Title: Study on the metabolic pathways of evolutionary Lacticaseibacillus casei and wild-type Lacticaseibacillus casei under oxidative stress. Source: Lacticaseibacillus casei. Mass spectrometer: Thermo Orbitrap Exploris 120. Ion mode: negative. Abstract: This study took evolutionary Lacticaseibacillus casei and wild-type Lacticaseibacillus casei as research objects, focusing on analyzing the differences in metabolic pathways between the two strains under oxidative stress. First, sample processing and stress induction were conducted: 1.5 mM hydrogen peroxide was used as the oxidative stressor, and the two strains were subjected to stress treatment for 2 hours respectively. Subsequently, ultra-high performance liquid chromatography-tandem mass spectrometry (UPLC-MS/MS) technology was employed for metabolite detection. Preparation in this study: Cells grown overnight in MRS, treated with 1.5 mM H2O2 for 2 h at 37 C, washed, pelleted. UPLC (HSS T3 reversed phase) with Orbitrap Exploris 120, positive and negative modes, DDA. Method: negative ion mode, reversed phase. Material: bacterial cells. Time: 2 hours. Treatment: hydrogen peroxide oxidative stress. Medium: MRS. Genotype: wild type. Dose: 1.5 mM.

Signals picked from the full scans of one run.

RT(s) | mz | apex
68 | 407.0820 | 9.5e5
68 | 273.0729 | 9.0e5
68 | 227.0673 | 8.4e5
68 | 573.1289 | 5.3e5
68 | 256.0939 | 2.7e6
68 | 345.1778 | 2.3e6
68 | 246.0620 | 2.0e6
68 | 257.0280 | 1.9e6
68 | 540.2426 | 1.2e6
68 | 302.0331 | 8.9e5
68 | 174.0773 | 8.0e5
68 | 317.1467 | 7.0e5
68 | 318.1673 | 6.8e5
68 | 273.0019 | 5.9e5
68 | 460.1689 | 5.5e5
68 | 374.1208 | 5.3e5
68 | 228.0515 | 5.0e5
68 | 335.0918 | 4.5e5
68 | 88.0040 | 9.0e5
68 | 100.0040 | 7.2e5
68 | 958.3755 | 6.6e5
68 | 288.9654 | 5.5e5
68 | 84.0091 | 5.4e5
68 | 512.2111 | 4.8e5
68 | 361.0887 | 4.4e5
68 | 613.2588 | 4.3e5
68 | 467.1534 | 1.1e6
68 | 372.1042 | 9.8e5
68 | 216.9441 | 7.1e5
69 | 317.0991 | 1.6e6
69 | 218.0670 | 1.6e6
69 | 780.2855 | 1.2e6
69 | 315.1675 | 1.1e6
69 | 453.2107 | 8.4e5
69 | 142.0510 | 6.7e5
69 | 440.1772 | 4.2e5
69 | 235.0725 | 2.1e6
69 | 88.0404 | 9.5e5
69 | 524.2467 | 8.6e5
69 | 403.1295 | 7.9e5
69 | 213.0881 | 7.0e5
69 | 297.0495 | 6.2e5
69 | 537.2781 | 5.7e5
69 | 601.2102 | 5.3e5
69 | 432.1489 | 5.1e5
69 | 286.1886 | 4.5e5
69 | 184.0001 | 4.1e5
69 | 252.1466 | 1.6e6
69 | 680.3486 | 7.1e5
70 | 472.2039 | 2.1e6
70 | 390.1062 | 2.1e6
70 | 538.2612 | 8.7e5
70 | 526.2997 | 8.0e5
70 | 594.2992 | 7.3e5
70 | 315.2037 | 7.1e5
70 | 362.1466 | 6.5e5
70 | 310.1145 | 5.4e5
70 | 530.2356 | 5.1e5
70 | 214.1087 | 5.0e5
70 | 382.1726 | 4.2e5
70 | 237.0881 | 2.8e6
70 | 244.1192 | 1.7e6
70 | 685.2797 | 1.3e6
70 | 103.0400 | 8.6e5
70 | 330.1314 | 8.4e5
70 | 616.2462 | 8.1e5
70 | 746.3586 | 7.8e5
70 | 421.1828 | 7.6e5
70 | 191.0561 | 6.2e5
70 | 639.2056 | 4.8e5
70 | 216.0879 | 4.7e5
70 | 607.2698 | 4.6e5
70 | 298.0699 | 1.6e6
70 | 360.1278 | 1.3e6
70 | 392.0650 | 1.0e6
70 | 232.1192 | 9.7e5
70 | 552.2770 | 9.3e5
70 | 228.0990 | 8.7e5
70 | 407.1672 | 7.8e5
70 | 379.1358 | 7.1e5
70 | 382.0363 | 6.9e5
70 | 286.1044 | 6.2e5
70 | 399.1523 | 5.5e5
70 | 470.1884 | 5.3e5
70 | 191.0344 | 4.5e5
70 | 113.0244 | 2.5e6
70 | 258.1460 | 2.2e6
70 | 330.1136 | 2.1e6
70 | 190.0722 | 1.5e6
70 | 300.1203 | 1.2e6
70 | 382.1356 | 9.5e5
70 | 355.1358 | 9.1e5
70 | 160.0615 | 7.7e5
70 | 699.2956 | 7.6e5
70 | 262.1297 | 6.5e5
70 | 274.1301 | 6.5e5
70 | 191.0050 | 6.0e5
70 | 712.2908 | 5.4e5
70 | 258.1096 | 5.2e5
70 | 649.7433 | 5.1e5
70 | 125.0245 | 4.8e5
71 | 454.1930 | 1.5e6
71 | 375.0258 | 1.1e6
71 | 477.1535 | 5.2e5
71 | 714.3425 | 5.1e5
71 | 358.1255 | 1.9e6
71 | 308.0988 | 1.8e6
71 | 346.1619 | 1.8e6
71 | 195.0510 | 1.3e6
71 | 284.0256 | 9.0e5
71 | 188.0566 | 8.1e5
71 | 245.0781 | 7.2e5
71 | 217.0465 | 6.7e5
71 | 391.1656 | 5.8e5
71 | 471.2211 | 5.8e5
71 | 384.1889 | 5.1e5
71 | 360.0988 | 4.9e5
71 | 316.1155 | 4.9e5
71 | 306.1197 | 4.2e5
71 | 85.0294 | 2.4e6
71 | 361.1067 | 1.8e6
71 | 200.0565 | 1.1e6
71 | 165.0406 | 1.0e6
71 | 288.1203 | 9.8e5
71 | 324.0940 | 8.5e5
71 | 491.1938 | 8.2e5
71 | 437.1780 | 8.2e5
71 | 345.1414 | 7.3e5
71 | 338.1834 | 6.3e5
71 | 197.0567 | 5.9e5
71 | 310.1509 | 5.9e5
71 | 346.1256 | 5.2e5
71 | 279.0390 | 4.5e5
71 | 415.1830 | 4.4e5
71 | 267.9858 | 4.2e5
72 | 113.0244 | 2.8e6
72 | 144.0303 | 2.6e6
72 | 485.2367 | 1.7e6
72 | 387.1885 | 1.7e6
72 | 265.9889 | 9.6e5
72 | 414.1995 | 7.5e5
72 | 294.1206 | 5.2e5
72 | 406.1046 | 5.0e5
72 | 681.3325 | 4.4e5
72 | 543.2060 | 1.2e6
72 | 193.0354 | 1.2e6
72 | 387.1146 | 4.2e5
72 | 327.1311 | 1.2e6
72 | 299.1152 | 6.9e5
73 | 304.1516 | 1.9e6
73 | 331.1624 | 1.0e6
73 | 611.2437 | 7.4e5
73 | 99.0452 | 6.0e5
73 | 373.2092 | 4.7e5
73 | 159.0412 | 4.6e5
74 | 230.1147 | 1.9e6
74 | 623.3275 | 6.2e5
74 | 203.1039 | 8.6e5
74 | 344.0987 | 4.9e5
74 | 187.0726 | 4.5e5
74 | 235.0726 | 3.1e6
74 | 119.0350 | 1.7e6
74 | 201.0882 | 1.1e6
74 | 213.0882 | 5.3e5
74 | 251.0785 | 9.6e5
74 | 318.1309 | 9.5e5
74 | 228.0991 | 9.1e5
74 | 597.2643 | 7.8e5
74 | 125.0357 | 4.4e5
75 | 415.1476 | 1.0e6
75 | 393.1880 | 6.3e5
75 | 268.0942 | 6.3e5
76 | 288.1567 | 1.4e6
76 | 613.2592 | 1.2e6
76 | 89.0212 | 8.9e5
76 | 381.1890 | 8.2e5
76 | 514.1793 | 6.9e5
76 | 766.3935 | 5.6e5
76 | 571.2373 | 2.9e6
76 | 131.0350 | 9.3e5
76 | 345.1779 | 9.3e5
76 | 210.0885 | 7.9e5
76 | 343.2349 | 7.3e5
76 | 443.1423 | 4.7e5
76 | 119.0350 | 1.8e6
76 | 89.0208 | 9.3e5
76 | 944.4085 | 5.7e5
76 | 88.9881 | 3.1e6
76 | 346.1620 | 6.7e5
77 | 111.0088 | 2.9e6
77 | 144.0667 | 1.6e6
77 | 765.3910 | 1.4e6
77 | 540.2425 | 1.1e6
77 | 260.1254 | 9.7e5
77 | 385.1366 | 7.5e5
77 | 327.0771 | 6.9e5
77 | 141.0194 | 4.7e5
77 | 71.0138 | 1.4e6
77 | 485.2006 | 1.2e6
77 | 421.1829 | 1.1e6
77 | 631.2044 | 1.9e6
77 | 182.0460 | 1.7e6
77 | 318.1672 | 1.2e6
78 | 330.1672 | 3.0e6
78 | 272.1617 | 1.7e6
78 | 247.0395 | 1.7e6
78 | 244.1304 | 1.7e6
78 | 483.2211 | 1.6e6
78 | 329.1832 | 7.8e5
78 | 430.1942 | 4.7e5
78 | 308.1384 | 4.5e5
78 | 556.2377 | 2.2e6
78 | 188.0566 | 1.5e6
78 | 91.0037 | 1.4e6
78 | 367.1723 | 8.7e5
78 | 170.0460 | 8.5e5
78 | 115.0401 | 8.0e5
78 | 258.1460 | 7.0e5
78 | 262.1297 | 4.8e5
78 | 694.2796 | 4.3e5
79 | 566.2583 | 1.7e6
79 | 253.0930 | 5.0e5
79 | 339.1311 | 4.9e5
79 | 270.1097 | 1.1e6
79 | 852.3975 | 5.5e5
79 | 449.1892 | 4.2e5
79 | 942.3446 | 4.2e5
79 | 274.1410 | 2.6e6
79 | 316.1516 | 1.2e6
80 | 100.0040 | 5.9e5
80 | 325.1075 | 1.8e6
80 | 119.0350 | 1.6e6
80 | 129.0194 | 1.4e6
80 | 298.1522 | 1.4e6
80 | 98.0248 | 1.2e6
80 | 160.0252 | 1.0e6
80 | 288.1225 | 8.6e5
80 | 300.1203 | 6.1e5
80 | 399.1408 | 4.5e5
81 | 184.0616 | 5.3e5
81 | 267.0655 | 7.2e5
81 | 111.0088 | 1.6e6
81 | 359.1572 | 1.3e6
81 | 352.1150 | 6.4e5
81 | 205.0355 | 2.9e6
81 | 387.2249 | 7.6e5
81 | 643.2337 | 7.2e5
81 | 524.2479 | 5.7e5
81 | 384.1525 | 4.9e5
82 | 355.1987 | 8.6e5
82 | 870.3603 | 7.8e5
82 | 304.1516 | 2.2e6
82 | 71.0138 | 1.2e6
82 | 767.3693 | 8.6e5
82 | 611.2435 | 6.2e5
82 | 188.9493 | 5.6e5
82 | 245.1144 | 4.8e5
82 | 315.2039 | 4.3e5
83 | 528.2426 | 9.5e5
83 | 461.1891 | 7.2e5
83 | 278.1149 | 4.9e5
83 | 119.0350 | 1.5e6
83 | 318.1573 | 5.9e5
83 | 332.1464 | 5.7e5
84 | 428.1787 | 9.7e5
84 | 351.1439 | 4.6e5
84 | 346.1618 | 7.1e5
84 | 204.0878 | 5.0e5
85 | 357.1414 | 2.3e6
85 | 438.2107 | 9.4e5
85 | 201.1245 | 7.4e5
85 | 257.0780 | 6.4e5
85 | 393.1182 | 4.6e5
85 | 302.1358 | 2.1e6
85 | 142.0510 | 1.5e6
86 | 283.0685 | 3.4e6
86 | 431.1784 | 5.1e5
86 | 363.1771 | 4.6e5
86 | 628.2583 | 1.8e6
86 | 598.2479 | 1.8e6
86 | 421.1827 | 8.6e5
86 | 324.1201 | 5.4e5
87 | 288.1564 | 6.3e5
87 | 327.1310 | 1.7e6
87 | 129.0193 | 1.3e6
87 | 267.0986 | 8.8e5
87 | 345.1778 | 6.1e5
88 | 585.2463 | 1.3e6
88 | 391.1357 | 6.3e5
88 | 231.0987 | 5.8e5
88 | 89.0209 | 5.7e5
88 | 328.1151 | 1.9e6
88 | 249.1357 | 1.8e6
88 | 119.0350 | 1.3e6
88 | 497.2002 | 4.2e5
89 | 187.1088 | 3.0e6
89 | 624.2753 | 5.6e5
89 | 89.0210 | 5.1e5
89 | 270.1095 | 4.5e5
89 | 349.1615 | 6.3e5
89 | 725.3229 | 6.1e5
90 | 312.1202 | 1.7e6
90 | 357.1778 | 4.6e5
90 | 369.1415 | 3.1e6
90 | 71.0138 | 9.9e5
90 | 586.2487 | 1.9e6
90 | 294.1097 | 1.1e6
90 | 131.0350 | 9.8e5
90 | 243.0623 | 5.5e5
91 | 274.1409 | 1.3e6
91 | 554.3059 | 8.7e5
91 | 346.1618 | 5.8e5
91 | 335.1461 | 8.0e5
91 | 329.1832 | 5.0e5
92 | 71.0138 | 9.5e5
92 | 175.0613 | 5.9e5
92 | 353.1466 | 1.0e6
92 | 119.0350 | 1.1e6
93 | 373.1728 | 1.1e6
93 | 292.1667 | 4.6e5
93 | 202.0722 | 1.3e6
93 | 71.0138 | 9.8e5
93 | 145.0507 | 5.2e5
94 | 103.0401 | 4.8e5
94 | 343.1985 | 9.2e5
94 | 445.1939 | 5.6e5
94 | 806.8287 | 4.5e5
94 | 344.1826 | 1.2e6
95 | 251.1038 | 1.2e6
95 | 280.1071 | 5.9e5
95 | 359.1572 | 1.0e6
95 | 102.0197 | 7.3e5
96 | 441.2104 | 9.6e5
96 | 623.2800 | 4.6e5
96 | 71.0138 | 1.0e6
96 | 499.2161 | 8.0e5
96 | 254.1623 | 5.2e5
96 | 96.9696 | 3.1e6
96 | 327.1302 | 5.0e5
97 | 366.1306 | 9.2e5
97 | 398.2045 | 8.7e5
97 | 315.1675 | 1.4e6
98 | 332.1464 | 1.6e6
98 | 629.2613 | 9.9e5
98 | 428.2150 | 7.6e5
98 | 346.1618 | 7.0e5
98 | 374.1569 | 4.3e5
98 | 96.9696 | 2.8e6
98 | 515.1633 | 1.2e6
99 | 302.1358 | 2.0e6
100 | 89.0207 | 4.9e5
100 | 293.0548 | 4.9e5
100 | 257.0780 | 8.6e5
100 | 410.1686 | 6.1e5
100 | 426.1630 | 1.6e6
101 | 180.0667 | 1.9e6
101 | 281.1144 | 1.4e6
101 | 188.0929 | 1.1e6
101 | 119.0350 | 1.1e6
101 | 351.0598 | 1.1e6
101 | 131.0350 | 1.9e6
102 | 113.0247 | 1.5e6
102 | 249.0882 | 1.2e6
102 | 316.1515 | 7.5e5
102 | 258.1460 | 6.4e5
102 | 282.1096 | 1.6e6
102 | 292.1305 | 1.1e6
102 | 112.9863 | 6.3e5
102 | 219.0775 | 6.0e5
103 | 115.0401 | 1.0e6
103 | 267.0987 | 5.0e5
103 | 294.1097 | 4.7e5
104 | 115.0401 | 1.2e6
105 | 274.1409 | 1.3e6
105 | 259.0758 | 1.1e6
105 | 119.0350 | 1.0e6
105 | 330.1672 | 5.6e5
105 | 349.1617 | 5.5e5
105 | 113.0247 | 1.4e6
105 | 91.0036 | 1.3e6
105 | 71.0138 | 8.6e5
105 | 96.9696 | 2.5e6
105 | 341.1829 | 4.9e5
106 | 295.0937 | 9.4e5
106 | 483.2210 | 1.5e6
107 | 245.1144 | 2.2e6
107 | 119.0350 | 1.0e6
107 | 296.1001 | 8.2e5
107 | 315.0657 | 4.9e5
107 | 480.1737 | 4.5e5
108 | 190.9285 | 2.2e6
108 | 361.1728 | 4.9e5
108 | 423.1522 | 8.0e5
108 | 71.0138 | 7.5e5
108 | 416.1788 | 4.9e5
108 | 265.1195 | 4.6e5
108 | 316.1880 | 4.7e5
108 | 360.1413 | 4.5e5
109 | 315.1676 | 5.3e5
109 | 89.0211 | 4.5e5
